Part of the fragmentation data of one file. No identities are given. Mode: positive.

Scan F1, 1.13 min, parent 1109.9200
- 1090.587 | 100
- 1091.415 | 87
- 949.311 | 78
- 1092.484 | 55
- 785.183 | 47
- 1073.268 | 29
- 1064.587 | 24
- 623.270 | 23
- 786.235 | 23
- 1093.417 | 22
- 1065.573 | 22
- 1044.722 | 20
- 914.943 | 20
- 1083.614 | 18
- 947.263 | 17
- 1043.174 | 17
- 1074.361 | 16
- 826.403 | 15
- 769.305 | 15
- 782.927 | 14
- 1025.755 | 14
- 1019.365 | 12
- 622.645 | 12
- 981.371 | 12
- 961.696 | 12
- 1069.378 | 12
- 787.173 | 11
- 1051.000 | 11

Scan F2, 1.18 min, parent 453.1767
- 437.151 | 100
- 436.262 | 92
- 438.217 | 80
- 445.499 | 79
- 341.397 | 55
- 446.540 | 54
- 335.307 | 50
- 244.260 | 44
- 408.158 | 34
- 447.277 | 33
- 410.394 | 28
- 424.843 | 27
- 444.689 | 27
- 385.218 | 26
- 211.007 | 26
- 439.311 | 25
- 339.282 | 23
- 284.339 | 23
- 420.310 | 22
- 261.986 | 20
- 357.076 | 20
- 251.226 | 19
- 433.861 | 18
- 417.083 | 18
- 326.161 | 17
- 213.181 | 17
- 419.047 | 17
- 418.378 | 17

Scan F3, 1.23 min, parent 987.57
- 967.413 | 100
- 968.391 | 100
- 969.351 | 96
- 851.457 | 76
- 970.294 | 44
- 867.106 | 36
- 942.396 | 33
- 850.820 | 33
- 943.396 | 30
- 950.382 | 23
- 482.412 | 20
- 941.564 | 20
- 952.273 | 19
- 944.286 | 19
- 905.080 | 18
- 896.294 | 18
- 662.832 | 17
- 858.511 | 16
- 912.348 | 16
- 924.467 | 16
- 971.372 | 16
- 871.169 | 14
- 864.837 | 14
- 825.258 | 13
- 866.151 | 13
- 791.300 | 13
- 645.414 | 13
- 951.289 | 12

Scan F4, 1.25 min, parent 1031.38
- 970.284 | 100
- 868.388 | 39
- 971.311 | 27
- 867.626 | 24
- 869.239 | 15
- 706.382 | 14
- 910.188 | 13
- 850.355 | 12
- 1013.198 | 12
- 1012.205 | 10
- 707.281 | 10
- 901.654 | 8
- 969.200 | 7
- 909.079 | 7
- 849.708 | 7
- 959.043 | 7
- 986.473 | 6
- 851.284 | 6
- 1016.983 | 5
- 995.922 | 5
- 972.370 | 4
- 527.285 | 4
- 884.948 | 4
- 912.284 | 4
- 973.132 | 4
- 911.436 | 4

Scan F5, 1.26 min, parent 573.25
- 554.319 | 100
- 555.311 | 78
- 528.282 | 44
- 564.119 | 27
- 556.432 | 25
- 444.182 | 23
- 452.333 | 18
- 511.850 | 17
- 529.224 | 16
- 459.234 | 16
- 542.148 | 16
- 563.349 | 15
- 526.286 | 14
- 440.222 | 14
- 530.359 | 13
- 506.239 | 12
- 537.239 | 11
- 460.331 | 11
- 536.400 | 11
- 476.350 | 11
- 457.355 | 10
- 439.278 | 10
- 443.170 | 10
- 409.934 | 10
- 550.430 | 10
- 426.243 | 10
- 540.321 | 9
- 527.231 | 9

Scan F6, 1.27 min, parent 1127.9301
- 651.536 | 100
- 652.682 | 92
- 1109.791 | 87
- 1108.239 | 49
- 1082.563 | 35
- 1114.991 | 31
- 802.631 | 31
- 1067.669 | 30
- 786.579 | 27
- 1108.906 | 26
- 1112.893 | 26
- 1029.206 | 23
- 1054.902 | 22
- 1066.620 | 22
- 952.903 | 20
- 1027.307 | 19
- 1083.393 | 19
- 833.119 | 19
- 1110.587 | 18
- 966.537 | 17
- 964.284 | 17
- 609.304 | 17
- 945.983 | 17
- 650.749 | 16
- 819.116 | 16
- 1092.726 | 16
- 1062.366 | 16
- 912.411 | 15

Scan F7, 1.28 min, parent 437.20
- 419.296 | 100
- 427.018 | 93
- 428.071 | 88
- 418.196 | 81
- 303.144 | 76
- 390.067 | 54
- 355.333 | 50
- 428.914 | 39
- 420.199 | 39
- 346.355 | 37
- 391.078 | 36
- 320.299 | 32
- 354.416 | 31
- 264.899 | 29
- 407.281 | 27
- 392.178 | 24
- 274.314 | 22
- 304.154 | 22
- 348.143 | 20
- 400.189 | 20
- 393.192 | 20
- 421.108 | 20
- 377.337 | 20
- 322.219 | 20
- 430.206 | 19
- 401.268 | 18
- 406.121 | 17
- 425.473 | 16

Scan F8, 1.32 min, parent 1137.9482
- 1119.550 | 100
- 1120.788 | 96
- 1118.493 | 55
- 813.195 | 37
- 1106.426 | 33
- 1092.205 | 23
- 677.490 | 22
- 678.572 | 22
- 1093.178 | 21
- 1075.083 | 20
- 1095.536 | 19
- 1100.196 | 18
- 1094.520 | 18
- 1109.377 | 16
- 1101.844 | 15
- 651.042 | 14
- 1016.796 | 14
- 705.005 | 14
- 895.166 | 14
- 1078.437 | 13
- 814.135 | 13
- 851.422 | 13
- 1008.372 | 13
- 870.431 | 13
- 953.589 | 12
- 1038.976 | 12
- 780.248 | 11
- 1121.764 | 11

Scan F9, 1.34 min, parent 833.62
- 815.507 | 100
- 671.338 | 88
- 816.433 | 85
- 814.417 | 75
- 509.322 | 73
- 596.517 | 26
- 672.169 | 24
- 347.165 | 22
- 817.457 | 20
- 772.282 | 19
- 670.671 | 18
- 798.443 | 17
- 789.402 | 17
- 786.831 | 17
- 490.190 | 17
- 824.385 | 16
- 750.613 | 16
- 790.474 | 16
- 712.092 | 15
- 742.507 | 15
- 661.507 | 15
- 491.200 | 15
- 718.431 | 15
- 713.387 | 15
- 689.276 | 15
- 788.470 | 14
- 823.307 | 14
- 716.139 | 14

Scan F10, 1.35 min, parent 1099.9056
- 867.212 | 100
- 1081.372 | 54
- 1080.405 | 51
- 1082.388 | 25
- 868.239 | 16
- 980.355 | 13
- 1053.442 | 10
- 1068.391 | 9
- 1054.771 | 9
- 775.368 | 9
- 1055.702 | 9
- 624.519 | 9
- 1062.493 | 8
- 639.533 | 8
- 978.330 | 8
- 785.364 | 8
- 613.298 | 7
- 877.318 | 7
- 905.364 | 7
- 1001.251 | 7
- 1006.776 | 7
- 1063.444 | 7
- 932.509 | 6
- 971.203 | 6
- 1008.265 | 6
- 1056.575 | 6
- 757.160 | 6
- 616.971 | 6

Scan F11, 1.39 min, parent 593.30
- 574.293 | 100
- 575.326 | 96
- 576.318 | 38
- 548.373 | 29
- 479.185 | 23
- 532.367 | 22
- 518.558 | 19
- 549.353 | 19
- 582.873 | 19
- 502.203 | 18
- 478.043 | 17
- 583.590 | 17
- 495.376 | 16
- 569.595 | 16
- 535.393 | 15
- 473.329 | 15
- 550.198 | 14
- 577.418 | 14
- 505.185 | 14
- 534.560 | 13
- 470.075 | 13
- 370.288 | 13
- 562.191 | 12
- 547.370 | 12
- 558.457 | 12
- 556.087 | 11
- 503.120 | 11
- 445.325 | 10

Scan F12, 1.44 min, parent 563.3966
- 476.294 | 100
- 475.365 | 32
- 546.413 | 31
- 555.186 | 21
- 547.336 | 20
- 556.008 | 19
- 548.278 | 12
- 403.152 | 7
- 521.412 | 7
- 436.280 | 7
- 553.050 | 7
- 452.891 | 5
- 528.288 | 5
- 415.407 | 5
- 520.277 | 5
- 483.059 | 5
- 502.305 | 5
- 445.154 | 4
- 433.179 | 4
- 446.132 | 4

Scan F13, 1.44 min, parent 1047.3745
- 1028.578 | 100
- 1029.414 | 62
- 1030.422 | 31
- 1027.952 | 28
- 731.650 | 28
- 1002.267 | 27
- 918.582 | 27
- 986.107 | 23
- 1010.496 | 21
- 1003.499 | 21
- 853.435 | 18
- 732.388 | 18
- 852.264 | 17
- 696.648 | 17
- 862.417 | 16
- 984.655 | 15
- 929.680 | 15
- 761.858 | 14
- 883.554 | 14
- 971.866 | 13
- 884.456 | 12
- 764.150 | 12
- 900.359 | 11
- 953.379 | 11
- 1004.587 | 11
- 987.393 | 11
- 543.208 | 10
- 917.401 | 10

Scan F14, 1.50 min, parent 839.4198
- 497.332 | 100
- 820.301 | 69
- 822.311 | 68
- 821.350 | 65
- 596.502 | 22
- 802.271 | 19
- 823.543 | 18
- 795.462 | 18
- 496.422 | 17
- 792.046 | 17
- 809.374 | 17
- 677.385 | 17
- 829.347 | 16
- 749.104 | 16
- 658.273 | 15
- 669.424 | 15
- 742.253 | 15
- 796.217 | 15
- 815.043 | 13
- 793.134 | 13
- 723.606 | 13
- 764.650 | 13
- 678.389 | 13
- 748.181 | 13
- 425.338 | 12
- 803.478 | 12
- 686.603 | 12
- 706.552 | 12

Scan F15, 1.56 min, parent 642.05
- 623.326 | 100
- 624.285 | 97
- 622.523 | 57
- 631.763 | 47
- 625.312 | 41
- 597.283 | 37
- 632.531 | 32
- 512.476 | 28
- 542.509 | 23
- 522.234 | 21
- 580.616 | 20
- 513.383 | 20
- 579.063 | 19
- 583.005 | 18
- 551.957 | 16
- 598.399 | 16
- 550.996 | 15
- 476.004 | 15
- 557.025 | 14
- 601.153 | 14
- 544.355 | 14
- 584.038 | 14
- 574.364 | 13
- 526.659 | 13
- 412.874 | 13
- 633.412 | 13
- 383.304 | 13
- 494.248 | 12

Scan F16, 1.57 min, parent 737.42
- 719.393 | 100
- 718.351 | 96
- 727.170 | 37
- 720.404 | 29
- 692.450 | 25
- 693.458 | 24
- 608.332 | 23
- 706.250 | 22
- 623.414 | 20
- 622.314 | 17
- 721.172 | 17
- 607.367 | 17
- 609.322 | 16
- 621.357 | 16
- 701.326 | 14
- 551.411 | 12
- 677.249 | 12
- 728.158 | 12
- 714.122 | 12
- 574.169 | 11
- 455.435 | 11
- 589.632 | 11
- 691.454 | 10
- 646.354 | 10
- 591.456 | 10
- 624.350 | 10
- 684.413 | 10
- 707.381 | 10

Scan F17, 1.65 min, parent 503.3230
- 486.285 | 100
- 487.297 | 80
- 496.470 | 57
- 495.465 | 43
- 280.186 | 28
- 263.319 | 23
- 494.778 | 21
- 236.190 | 18
- 389.264 | 18
- 391.382 | 18
- 488.393 | 17
- 459.163 | 17
- 376.284 | 17
- 460.255 | 16
- 461.293 | 14
- 279.212 | 12
- 445.372 | 12
- 491.670 | 12
- 373.210 | 12
- 462.249 | 11
- 276.287 | 11
- 468.555 | 11
- 385.182 | 11
- 371.276 | 11
- 411.381 | 11
- 458.322 | 11
- 477.516 | 10
- 234.083 | 10

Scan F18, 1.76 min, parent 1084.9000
- 851.213 | 100
- 867.197 | 46
- 852.215 | 38
- 1066.559 | 37
- 1065.469 | 31
- 868.240 | 23
- 1067.696 | 22
- 625.735 | 18
- 964.255 | 18
- 623.715 | 16
- 769.298 | 15
- 831.446 | 14
- 832.223 | 11
- 893.356 | 11
- 993.833 | 10
- 965.345 | 9
- 1040.593 | 9
- 1054.270 | 9
- 1050.253 | 9
- 890.903 | 9
- 1025.522 | 8
- 904.054 | 8
- 921.636 | 8
- 1022.506 | 8
- 913.482 | 7
- 1024.628 | 7
- 969.529 | 7
- 1039.053 | 7

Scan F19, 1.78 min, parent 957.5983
- 940.423 | 100
- 941.388 | 99
- 942.294 | 68
- 483.326 | 53
- 939.550 | 48
- 914.351 | 28
- 885.677 | 20
- 898.284 | 19
- 497.403 | 19
- 928.480 | 18
- 484.319 | 17
- 499.348 | 17
- 828.830 | 17
- 829.537 | 17
- 763.985 | 17
- 915.173 | 16
- 842.446 | 16
- 810.615 | 15
- 498.422 | 14
- 943.528 | 14
- 867.964 | 14
- 948.865 | 14
- 797.458 | 14
- 929.468 | 13
- 938.242 | 13
- 813.337 | 13
- 765.157 | 12
- 616.289 | 12

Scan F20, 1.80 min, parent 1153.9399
- 1135.527 | 100
- 1134.480 | 92
- 1136.533 | 61
- 678.557 | 54
- 1109.470 | 50
- 829.134 | 49
- 1009.613 | 44
- 1133.634 | 35
- 677.595 | 32
- 1062.545 | 30
- 991.347 | 29
- 691.536 | 27
- 1061.155 | 26
- 1116.756 | 26
- 1140.095 | 25
- 1003.578 | 25
- 1090.814 | 23
- 955.109 | 23
- 1033.207 | 23
- 972.942 | 22
- 1111.630 | 21
- 1123.369 | 20
- 1110.291 | 20
- 1080.566 | 20
- 1016.000 | 20
- 1132.209 | 19
- 1005.714 | 19
- 990.271 | 18

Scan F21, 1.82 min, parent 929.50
- 911.359 | 100
- 910.396 | 94
- 533.342 | 62
- 912.459 | 55
- 677.199 | 46
- 909.496 | 40
- 596.360 | 36
- 758.362 | 26
- 515.497 | 23
- 892.491 | 21
- 734.335 | 20
- 885.390 | 19
- 483.229 | 19
- 867.457 | 19
- 884.275 | 18
- 806.402 | 18
- 677.848 | 17
- 918.784 | 17
- 534.348 | 16
- 868.473 | 16
- 913.516 | 15
- 646.501 | 15
- 513.344 | 15
- 514.410 | 15
- 814.468 | 14
- 805.322 | 14
- 893.385 | 14
- 616.250 | 13

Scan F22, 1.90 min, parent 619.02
- 600.337 | 100
- 601.251 | 94
- 609.597 | 64
- 573.359 | 40
- 602.107 | 32
- 610.704 | 30
- 560.157 | 29
- 559.235 | 25
- 608.704 | 25
- 499.345 | 24
- 599.627 | 24
- 582.247 | 24
- 501.353 | 23
- 572.229 | 20
- 503.319 | 20
- 527.703 | 19
- 438.316 | 19
- 575.431 | 19
- 489.372 | 18
- 485.978 | 18
- 535.302 | 18
- 496.437 | 17
- 276.289 | 17
- 561.208 | 17
- 483.408 | 16
- 504.500 | 16
- 588.297 | 15
- 366.096 | 14

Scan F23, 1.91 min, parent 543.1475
- 527.326 | 100
- 535.032 | 73
- 526.394 | 66
- 536.165 | 57
- 528.428 | 32
- 525.671 | 25
- 487.197 | 22
- 499.198 | 21
- 536.891 | 21
- 416.194 | 20
- 509.506 | 20
- 485.248 | 20
- 398.271 | 19
- 425.270 | 18
- 498.035 | 18
- 413.328 | 18
- 432.328 | 17
- 424.259 | 17
- 501.307 | 16
- 397.255 | 16
- 500.298 | 15
- 431.264 | 15
- 484.297 | 14
- 521.886 | 14
- 486.233 | 13
- 533.040 | 13
- 427.361 | 13
- 515.895 | 12

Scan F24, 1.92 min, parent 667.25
- 391.287 | 100
- 647.496 | 64
- 409.373 | 45
- 648.469 | 36
- 392.334 | 32
- 351.325 | 23
- 373.390 | 22
- 649.496 | 21
- 410.390 | 13
- 369.349 | 12
- 657.256 | 12
- 658.162 | 10
- 365.393 | 9
- 383.438 | 8
- 650.375 | 7
- 631.476 | 6
- 622.298 | 6
- 349.424 | 5
- 623.353 | 5
- 535.444 | 5
- 607.169 | 5
- 620.074 | 4
- 347.307 | 4
- 612.036 | 4
- 352.411 | 4

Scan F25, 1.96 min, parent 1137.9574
- 1117.642 | 100
- 1118.643 | 78
- 1116.480 | 67
- 1091.357 | 29
- 1014.543 | 28
- 1074.431 | 27
- 1120.828 | 25
- 1081.738 | 24
- 1105.392 | 23
- 1088.907 | 21
- 973.398 | 20
- 1031.962 | 20
- 1075.489 | 19
- 1037.456 | 17
- 631.138 | 17
- 1017.481 | 17
- 1092.434 | 17
- 790.283 | 16
- 996.570 | 16
- 692.375 | 15
- 1024.925 | 14
- 855.349 | 14
- 1100.909 | 13
- 1090.180 | 13
- 908.510 | 13
- 1072.249 | 13
- 979.192 | 13
- 1119.673 | 12

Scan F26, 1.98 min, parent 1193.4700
- 1072.365 | 100
- 1132.240 | 87
- 1071.362 | 51
- 1030.317 | 50
- 1073.382 | 38
- 1133.300 | 33
- 868.397 | 27
- 1131.220 | 26
- 867.362 | 22
- 1029.224 | 22
- 910.350 | 19
- 1012.306 | 16
- 1134.431 | 15
- 1175.491 | 15
- 1074.423 | 14
- 1031.257 | 13
- 1174.296 | 9
- 1011.390 | 8
- 911.456 | 7
- 909.260 | 6
- 1176.575 | 6
- 1177.429 | 6
- 1158.112 | 6
- 869.438 | 6
- 689.394 | 6
- 850.240 | 5
- 1032.466 | 5
- 707.300 | 5

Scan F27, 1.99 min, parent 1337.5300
- 1217.348 | 100
- 1218.378 | 31
- 1055.384 | 30
- 1175.319 | 21
- 1157.392 | 19
- 1013.363 | 18
- 1277.340 | 13
- 851.286 | 13
- 833.345 | 8
- 995.342 | 7
- 1056.457 | 7
- 731.279 | 7
- 893.356 | 6
- 671.239 | 5

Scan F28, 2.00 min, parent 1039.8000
- 1021.465 | 100
- 1020.475 | 71
- 1022.466 | 36
- 1017.180 | 23
- 995.297 | 19
- 994.500 | 17
- 876.663 | 14
- 1010.638 | 13
- 1016.349 | 13
- 1019.815 | 13
- 1002.537 | 12
- 1023.243 | 12
- 996.252 | 12
- 924.908 | 11
- 966.260 | 11
- 1003.494 | 11
- 1029.329 | 11
- 926.640 | 10
- 953.737 | 10
- 940.676 | 10
- 753.396 | 10
- 906.254 | 9
- 992.518 | 9
- 979.224 | 9
- 774.705 | 9
- 918.481 | 8
- 980.490 | 8
- 1023.915 | 8

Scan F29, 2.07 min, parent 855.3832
- 836.515 | 100
- 837.464 | 77
- 794.319 | 44
- 835.729 | 41
- 692.308 | 38
- 810.376 | 32
- 838.401 | 26
- 845.225 | 24
- 674.272 | 21
- 512.322 | 21
- 734.337 | 19
- 741.296 | 18
- 827.544 | 17
- 793.494 | 15
- 693.199 | 15
- 795.203 | 14
- 726.533 | 14
- 725.423 | 14
- 825.075 | 14
- 528.339 | 13
- 708.403 | 13
- 690.150 | 13
- 811.467 | 12
- 823.174 | 12
- 707.151 | 12
- 626.507 | 12
- 510.288 | 12
- 530.325 | 11

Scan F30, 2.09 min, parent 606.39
- 435.095 | 100
- 434.114 | 78
- 588.393 | 59
- 587.450 | 54
- 589.416 | 44
- 597.111 | 42
- 353.233 | 29
- 596.238 | 23
- 435.785 | 19
- 561.266 | 18
- 598.094 | 17
- 559.212 | 17
- 560.177 | 14
- 492.249 | 12
- 507.261 | 12
- 570.390 | 11
- 264.160 | 11
- 518.463 | 11
- 506.349 | 11
- 527.102 | 11
- 563.340 | 11
- 263.153 | 10
- 569.212 | 9
- 515.153 | 9
- 490.540 | 9
- 545.595 | 9
- 493.795 | 9
- 562.290 | 9

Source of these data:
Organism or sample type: Pseudomonas
Instrument: LTQ FT
Method: nanoDESI LTQ FT
Material: bacterial colony
Title: MS/MS networking guided analysis of molecule and gene cluster families - Figure 1
